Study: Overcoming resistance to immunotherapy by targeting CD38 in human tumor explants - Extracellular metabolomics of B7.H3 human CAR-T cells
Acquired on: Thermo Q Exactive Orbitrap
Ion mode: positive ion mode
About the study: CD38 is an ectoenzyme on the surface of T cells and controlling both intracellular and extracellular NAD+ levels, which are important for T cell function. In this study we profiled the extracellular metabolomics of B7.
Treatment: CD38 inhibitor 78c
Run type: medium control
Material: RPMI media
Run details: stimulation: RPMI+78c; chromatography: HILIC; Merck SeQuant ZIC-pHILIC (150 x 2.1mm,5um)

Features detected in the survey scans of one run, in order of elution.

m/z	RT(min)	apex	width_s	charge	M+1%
233.124	13.69	7.4e5	13	-	-
70.065	13.75	7.3e5	6	-	-
202.180	13.81	5.7e5	90	-	-
235.057	13.82	3.6e5	7	-	-
393.194	13.84	9.3e5	10	-	-
372.216	13.90	7.4e5	28	-	-
392.288	13.90	4.9e5	483	-	-
371.200	13.90	4.1e5	29	-	-
175.092	13.94	1.7e6	15	-	-
175.150	13.94	7.1e5	10	-	-
74.024	13.94	5.1e5	8	-	-
546.328	13.94	4.2e5	8	-	-
735.408	13.94	4.0e5	15	-	-
180.074	13.94	4.0e5	12	-	-
175.168	13.94	3.4e5	10	-	-
98.060	13.94	3.2e5	8	-	-
73.063	13.96	5.4e5	12	-	-
175.143	13.98	1.6e6	20	-	-
175.098	13.98	1.2e6	13	-	-
175.138	13.98	1.1e6	9	-	-
871.564	13.98	1.0e6	16	-	-
720.436	13.98	6.0e5	22	-	-
351.236	13.98	5.0e5	16	-	-
893.545	14.02	5.9e5	17	-	-
131.101	14.04	9.1e5	24	-	-
238.115	14.04	7.0e5	32	-	-
872.566	14.04	4.8e5	17	-	-
175.134	14.06	1.9e6	20	-	-
524.346	14.06	1.3e6	18	-	-
73.063	14.06	6.2e5	5	-	-
697.454	14.07	3.1e6	17	1	32
179.091	14.07	8.0e5	35	-	-
145.108	14.09	3.5e6	23	-	-
114.103	14.09	2.4e6	22	-	-
115.087	14.09	1.7e6	13	-	-
129.114	14.09	1.3e6	13	-	-
212.151	14.09	1.3e6	53	-	-
131.129	14.09	1.1e6	20	-	-
74.024	14.09	7.8e5	8	-	-
113.071	14.09	7.8e5	10	-	-
173.104	14.09	6.7e5	20	-	-
90.055	14.09	5.5e5	17	-	-
187.225	14.09	5.4e5	217	-	-
114.055	14.09	5.4e5	95	-	-
87.079	14.09	5.0e5	16	-	-
128.082	14.09	5.0e5	25	-	-
842.642	14.09	4.9e5	7	-	-
72.081	14.09	3.9e5	21	-	-
235.098	14.09	3.9e5	22	-	-
719.436	14.11	1.9e6	23	-	-
184.124	14.11	1.0e6	24	-	-
146.093	14.11	8.7e5	34	-	-
545.326	14.13	1.7e6	25	1	26
292.198	14.13	6.6e5	25	-	-
359.239	14.13	6.3e5	20	-	-
842.844	14.13	3.9e5	11	-	-
128.101	14.15	4.9e5	20	-	-
175.136	14.17	1.2e6	17	-	-
387.186	14.17	3.9e5	13	-	-
213.075	14.19	9.1e5	33	-	-
157.109	14.21	2.1e6	8	-	-
567.306	14.23	7.4e5	12	-	-
657.234	14.23	3.8e5	16	-	-
219.083	14.27	1.4e6	17	-	-
393.194	14.27	1.0e6	13	-	-
175.179	14.31	1.4e6	5	-	-
130.159	14.36	1.5e6	19	-	-
253.096	14.36	5.5e5	55	-	-
83.060	14.46	1.6e6	26	-	-
144.113	14.46	6.5e5	20	-	-
89.071	14.50	1.1e6	26	-	-
190.132	14.50	4.4e5	15	-	-
202.119	14.52	4.1e5	27	-	-
171.149	14.58	3.7e5	187	-	-
114.091	14.62	1.7e6	36	-	-
70.065	14.64	5.1e5	27	-	-
235.093	14.66	9.9e5	23	1	11
309.129	14.77	1.5e6	5	-	-
124.087	14.77	8.1e5	204	-	-
250.140	14.77	6.9e5	29	-	-
194.118	14.77	6.1e5	199	-	-
202.180	14.77	6.0e5	205	-	-
166.098	14.77	3.4e5	194	-	-
155.107	14.79	4.1e5	186	-	-
309.129	14.93	8.6e5	9	-	-
175.113	15.26	5.5e5	11	-	-
166.071	15.26	3.4e5	113	-	-
109.101	15.28	4.8e5	188	-	-
86.060	15.28	4.3e5	171	-	-
280.150	15.28	4.0e5	40	-	-
172.116	15.28	3.3e5	190	-	-
104.071	15.36	2.8e6	158	-	-
119.082	15.36	2.1e6	39	-	-
88.076	15.36	1.3e6	189	-	-
133.105	15.36	5.3e5	170	-	-
120.066	15.36	4.9e5	175	-	-
114.091	15.38	2.2e6	152	-	-
257.933	15.44	9.9e5	18	-	-
262.888	15.44	3.9e5	19	-	-
110.071	15.48	4.9e5	171	-	-
284.197	15.50	5.2e5	154	1	18
130.159	15.56	1.9e6	163	-	-
190.108	15.56	9.6e5	164	-	-
144.982	15.56	5.5e5	195	-	-
149.071	15.56	3.6e5	205	-	-
228.196	15.58	8.9e5	187	-	-
337.172	15.80	2.1e6	20	1	12
175.127	15.80	4.3e5	21	-	-
175.112	15.80	4.1e5	27	-	-
119.090	15.80	3.6e5	199	-	-
116.082	15.80	3.4e5	36	-	-
128.107	15.82	4.3e5	190	-	-
342.140	15.89	2.7e6	5	1	14
132.077	15.89	1.1e6	5	-	-
132.066	15.89	1.1e6	187	-	-
104.107	15.89	5.6e5	6	-	-
309.129	15.89	5.0e5	5	-	-
180.087	15.89	4.1e5	189	-	-
236.124	15.91	6.1e5	27	-	-
367.182	15.97	1.9e6	71	1	14
187.144	15.99	3.3e5	188	-	-
152.047	16.01	7.0e5	191	-	-
213.099	16.03	1.0e6	196	-	-
261.121	16.03	3.6e5	140	-	-
151.601	16.29	1.2e6	25	2	16
176.103	16.39	7.6e5	27	1	9
74.097	16.39	7.5e5	194	-	-
168.138	16.39	6.1e5	187	-	-
158.154	16.39	5.6e5	199	1	10
241.155	16.39	3.3e5	179	-	-
172.133	16.41	2.7e6	188	1	11
214.091	16.41	6.4e5	191	-	-
326.156	16.53	3.6e5	23	-	-
239.139	16.57	1.6e6	186	-	-
272.113	16.59	6.4e5	181	-	-
130.050	16.61	3.2e6	5	1	6
309.129	16.61	1.2e6	5	-	-
163.072	16.86	2.1e6	24	1	6
171.113	16.98	3.0e6	28	-	-
290.123	16.98	3.0e6	135	-	-
143.040	16.98	9.6e5	163	-	-
176.092	16.98	7.9e5	165	-	-
301.147	17.02	3.6e5	153	-	-
292.142	17.12	9.0e5	202	-	-
194.085	17.14	5.3e5	196	1	12
300.645	17.16	1.5e6	169	-	-
291.127	17.16	4.0e5	122	-	-
374.904	17.22	3.3e5	93	-	-
202.217	17.24	5.3e5	205	1	10
105.066	17.24	5.1e5	23	-	-
186.222	17.26	3.5e6	312	-	-
148.061	17.32	4.8e5	75	-	-
135.077	17.34	7.5e5	20	-	-
263.146	17.36	3.4e6	16	1	9
544.247	17.38	9.7e5	20	-	-
194.115	17.40	1.3e6	12	1	15
140.971	17.40	4.7e5	14	-	-
234.077	17.42	1.6e6	17	1	9
526.236	17.42	1.4e6	27	-	-
600.284	17.42	5.5e5	36	-	-
180.964	17.44	4.8e5	13	-	-
582.273	17.45	3.5e6	13	1	25
128.914	17.47	1.2e6	6	-	-
290.884	17.47	3.3e5	12	-	-
128.991	17.49	6.3e5	9	-	-
253.932	17.49	3.3e5	3	-	-
169.980	17.51	5.9e5	6	-	-
104.008	17.51	4.1e5	5	-	-
250.892	17.51	4.1e5	14	-	-
292.876	17.51	3.2e5	20	-	-
128.947	17.53	1.6e6	10	-	-
168.953	17.53	4.7e5	8	-	-
499.827	17.57	2.0e6	6	-	-
466.841	17.57	1.7e6	6	-	-
465.886	17.61	8.1e5	30	-	-
340.901	17.61	7.6e5	12	-	-
866.758	17.63	1.2e6	23	-	-
870.703	17.63	1.0e6	18	-	-
102.974	17.63	7.9e5	23	-	-
559.856	17.63	3.7e5	19	-	-
403.886	17.65	1.5e6	29	-	-
802.784	17.65	1.4e6	23	-	-
623.829	17.65	1.2e6	16	-	-
643.838	17.65	1.1e6	20	-	-
358.918	17.65	1.1e6	16	-	-
487.868	17.65	8.6e5	26	-	-
528.856	17.65	3.5e5	13	-	-
742.757	17.67	3.0e6	16	-	-
928.759	17.67	2.9e6	24	-	-
236.922	17.67	2.8e6	28	-	-
833.785	17.67	1.8e6	23	-	-
864.785	17.67	1.6e6	19	-	-
581.838	17.67	1.5e6	18	-	-
875.776	17.67	1.4e6	23	-	-
605.792	17.67	1.3e6	21	-	-
813.775	17.67	1.1e6	21	-	-
550.839	17.67	1.0e6	15	-	-
950.739	17.67	1.0e6	23	-	-
561.829	17.67	7.8e5	21	-	-
583.810	17.67	7.6e5	13	-	-
848.720	17.67	7.5e5	17	-	-
793.766	17.67	6.9e5	19	-	-
519.838	17.67	6.8e5	25	-	-
762.765	17.67	6.4e5	19	-	-
700.797	17.67	6.1e5	14	-	-
466.857	17.67	4.8e5	7	-	-
728.321	17.67	4.3e5	13	-	-
442.901	17.67	4.3e5	24	-	-
423.880	17.67	3.8e5	7	-	-
70.754	17.67	3.6e5	25	-	-
844.775	17.69	3.2e6	20	1	13
811.803	17.69	1.9e6	14	-	-
707.811	17.69	1.8e6	24	-	-
853.794	17.69	1.7e6	25	1	23
665.820	17.69	1.6e6	21	-	-
727.821	17.69	1.6e6	14	-	-
687.802	17.69	1.3e6	19	-	-
886.765	17.69	1.1e6	9	-	-
234.927	17.69	1.1e6	9	-	-
603.820	17.69	1.0e6	13	-	-
990.758	17.69	9.7e5	21	-	-
917.767	17.69	9.3e5	24	-	-
601.848	17.69	8.6e5	11	-	-
667.793	17.69	8.1e5	13	-	-
292.921	17.69	7.3e5	23	-	-
781.304	17.69	6.6e5	10	-	-
834.286	17.69	6.3e5	11	-	-
896.286	17.69	6.2e5	8	-	-
248.931	17.69	5.7e5	23	-	-
488.869	17.69	5.4e5	19	-	-
815.748	17.69	5.3e5	18	-	-
865.285	17.69	5.1e5	19	-	-
770.312	17.69	4.6e5	7	-	-
876.277	17.69	4.5e5	9	-	-
77.643	17.69	3.8e5	5	-	-
75.200	17.69	3.7e5	26	-	-
722.779	17.69	3.6e5	6	-	-
826.740	17.70	2.9e6	10	1	14
694.848	17.70	2.8e6	10	-	-
696.821	17.70	2.1e6	17	-	-
749.802	17.70	2.0e6	13	-	-
128.992	17.70	1.8e6	11	-	-
895.786	17.70	1.2e6	18	-	-
634.820	17.70	1.2e6	19	-	-
910.724	17.70	1.1e6	22	-	-
678.770	17.70	1.0e6	14	-	-
711.756	17.70	9.6e5	14	-	-
937.776	17.70	9.0e5	22	-	-
751.773	17.70	8.4e5	10	-	-
526.832	17.70	8.1e5	15	-	-
946.792	17.70	7.4e5	23	-	-
572.806	17.70	6.9e5	25	-	-
504.850	17.70	6.9e5	19	-	-
317.916	17.70	6.7e5	25	-	-
234.901	17.70	6.0e5	13	-	-
817.720	17.70	5.7e5	10	-	-
719.303	17.70	5.4e5	19	-	-
235.012	17.70	4.6e5	16	-	-
802.817	17.70	4.0e5	18	-	-
72.758	17.70	3.7e5	29	-	-
70.753	17.70	3.7e5	23	-	-
357.908	17.70	3.4e5	30	-	-
700.769	17.70	3.4e5	15	-	-
82.089	17.70	3.3e5	18	-	-
342.886	17.72	2.7e6	17	-	-
968.777	17.72	2.7e6	14	1	14
610.865	17.72	2.4e6	22	-	-
780.803	17.72	2.4e6	23	1	12
778.830	17.72	2.0e6	10	-	-
791.794	17.72	2.0e6	19	-	-
464.859	17.72	1.9e6	26	-	-
718.802	17.72	1.7e6	10	-	-
274.926	17.72	1.6e6	31	-	-
234.930	17.72	1.6e6	21	-	-
612.838	17.72	1.1e6	21	-	-
866.726	17.72	1.1e6	17	-	-
274.923	17.72	1.1e6	23	-	-
842.803	17.72	1.0e6	16	-	-
404.887	17.72	9.5e5	22	-	-
771.783	17.72	9.4e5	25	-	-
740.785	17.72	8.4e5	11	-	-
897.757	17.72	8.0e5	13	-	-
824.765	17.72	7.8e5	16	-	-
823.295	17.72	7.8e5	17	2	103
212.033	17.72	7.7e5	36	-	-
128.970	17.72	7.6e5	8	-	-
948.766	17.72	7.3e5	16	-	-
497.856	17.72	6.3e5	8	-	-
274.890	17.72	5.5e5	32	-	-
888.740	17.72	5.3e5	24	-	-
550.870	17.72	5.2e5	13	-	-
929.760	17.72	5.0e5	13	-	-
959.757	17.72	4.8e5	16	-	-
926.785	17.72	4.6e5	14	-	-
689.774	17.72	4.4e5	15	-	-
302.905	17.72	4.3e5	11	-	-
740.815	17.72	4.1e5	19	-	-
275.030	17.72	3.9e5	10	-	-
70.316	17.72	3.7e5	21	-	-
75.201	17.72	3.6e5	21	-	-
803.285	17.72	3.2e5	22	-	-
769.812	17.74	1.8e6	24	-	-
274.895	17.74	1.8e6	24	-	-
541.820	17.74	1.5e6	13	-	-
932.704	17.74	1.3e6	24	-	-
954.685	17.74	1.2e6	19	-	-
488.843	17.74	1.1e6	21	-	-
855.766	17.74	1.0e6	21	-	-
674.837	17.74	9.7e5	21	-	-
645.811	17.74	9.4e5	17	-	-
625.788	17.74	8.5e5	24	-	-
380.849	17.74	8.0e5	13	-	-
784.735	17.74	7.1e5	10	-	-
877.748	17.74	6.7e5	15	-	-
750.303	17.74	5.2e5	18	-	-
907.277	17.74	4.8e5	11	2	136
837.724	17.74	4.7e5	18	-	-
84.964	17.74	4.7e5	23	-	-
677.312	17.74	4.4e5	18	-	-
274.789	17.74	4.0e5	22	-	-
854.294	17.74	4.0e5	18	-	-
142.967	17.74	3.8e5	32	-	-
887.267	17.74	3.6e5	9	-	-
73.196	17.74	3.5e5	19	-	-
360.897	17.74	3.5e5	23	-	-
442.875	17.74	3.3e5	23	-	-
77.642	17.74	3.3e5	23	-	-
463.873	17.74	3.3e5	18	-	-
83.060	17.76	1.6e6	6	-	-
104.008	17.76	1.1e6	5	-	-
106.972	17.76	9.6e5	18	-	-
209.973	17.76	5.4e5	24	-	-
729.793	17.78	1.5e6	23	-	-
801.815	17.78	1.1e6	14	-	-
739.815	17.78	1.0e6	17	-	-
709.783	17.78	8.8e5	15	-	-
721.778	17.78	5.5e5	22	-	-
761.294	17.78	5.1e5	18	-	-
822.742	17.78	4.6e5	22	-	-
773.756	17.78	3.7e5	18	-	-
824.800	17.78	3.6e5	16	-	-
743.760	17.78	3.6e5	14	-	-
413.266	17.80	4.0e5	17	-	-
758.820	17.82	1.3e6	23	-	-
656.802	17.82	1.0e6	21	-	-
539.848	17.82	9.2e5	21	-	-
128.964	17.82	7.9e5	10	-	-
656.833	17.82	6.7e5	21	-	-
477.846	17.82	6.0e5	18	-	-
435.855	17.82	5.0e5	29	-	-
770.312	17.82	4.3e5	11	-	-
128.961	17.84	2.2e6	5	-	-
685.829	17.84	1.5e6	19	-	-
274.898	17.84	1.2e6	31	-	-
128.963	17.84	9.4e5	19	-	-
234.934	17.84	6.7e5	26	-	-
532.834	17.84	6.5e5	23	-	-
549.869	17.84	5.4e5	30	-	-
466.888	17.84	5.3e5	21	-	-
835.756	17.84	5.0e5	8	-	-
72.758	17.84	3.4e5	9	-	-
73.196	17.84	3.2e5	8	-	-
128.940	17.88	4.3e5	15	-	-
792.295	17.88	4.0e5	7	-	-
423.880	17.88	3.7e5	9	-	-
686.331	17.88	3.6e5	9	-	-
128.916	17.90	1.5e6	21	-	-
128.993	17.91	1.5e6	8	-	-
234.077	17.91	1.4e6	22	-	-
407.189	17.91	4.3e5	28	-	-
128.938	17.93	7.2e5	23	-	-
132.077	17.93	4.1e5	7	-	-
235.015	17.93	3.6e5	24	-	-
176.122	17.93	3.5e5	15	-	-
841.769	17.95	3.7e5	6	-	-
714.740	17.97	3.7e5	11	-	-
568.785	17.99	3.4e6	10	-	-
630.785	17.99	1.5e6	10	-	-
128.992	17.99	1.1e6	10	-	-
674.748	17.99	1.0e6	10	-	-
732.804	17.99	9.1e5	8	-	-
816.786	17.99	7.8e5	8	-	-
838.767	17.99	7.2e5	9	-	-
736.750	17.99	6.3e5	10	-	-
922.750	17.99	5.8e5	8	-	-
900.768	17.99	5.6e5	8	-	-
776.768	17.99	5.1e5	9	-	-
780.712	17.99	4.7e5	8	-	-
820.730	17.99	4.5e5	9	-	-
758.730	17.99	3.8e5	9	-	-
710.820	17.99	3.5e5	10	-	-
546.804	18.01	1.6e6	9	-	-
608.803	18.01	1.5e6	10	-	-
670.804	18.01	1.4e6	9	-	-
692.785	18.01	1.3e6	10	-	-
608.777	18.01	1.2e6	11	-	-
714.767	18.01	1.1e6	8	-	-
652.767	18.01	1.1e6	9	-	-
754.785	18.01	7.4e5	9	-	-
140.972	18.01	3.4e5	22	-	-
